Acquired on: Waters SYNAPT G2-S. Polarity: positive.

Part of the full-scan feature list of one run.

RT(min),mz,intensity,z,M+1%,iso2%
4.73,357.838,4.2e2,-,-,-
4.73,331.882,2.6e2,-,-,-
4.73,603.347,2.2e2,-,-,-
4.73,118.065,2.1e2,-,-,-
4.79,261.132,3.2e2,-,-,-
4.79,313.881,3.2e2,-,-,-
4.79,160.964,3.0e2,-,-,-
4.79,195.930,3.0e2,-,-,-
4.79,705.098,2.9e2,-,-,-
4.79,123.055,2.8e2,-,-,-
4.79,133.911,2.4e2,-,-,-
4.79,106.992,2.3e2,-,-,-
4.79,135.970,1.7e2,-,-,-
4.85,240.882,4.6e2,-,-,-
4.85,694.415,4.4e2,-,-,-
4.85,242.889,3.4e2,-,-,-
4.85,149.023,3.1e2,-,-,-
4.85,308.866,2.9e2,-,-,-
4.85,194.005,2.8e2,-,-,-
4.85,282.904,2.7e2,-,-,-
4.93,177.127,5.6e2,-,-,-
4.93,130.957,2.1e2,-,-,-
4.99,270.907,5.9e2,-,-,-
4.99,263.904,5.0e2,-,-,-
4.99,110.009,4.7e2,-,-,-
4.99,159.117,2.5e2,-,-,-
5.07,156.042,7.9e2,-,-,-
5.07,267.951,4.0e2,-,-,-
5.07,216.935,2.9e2,-,-,-
5.07,275.888,2.5e2,-,-,-
5.07,116.962,2.5e2,-,-,-
5.07,231.121,2.1e2,-,-,-
5.12,221.162,5.2e2,-,-,-
5.12,133.064,4.8e2,-,-,-
5.12,149.953,2.9e2,-,-,-
5.12,204.137,2.4e2,-,-,-
5.20,161.096,7.7e2,-,-,-
5.20,192.932,4.4e2,-,-,-
5.20,126.960,4.4e2,-,-,-
5.20,213.107,3.8e2,-,-,-
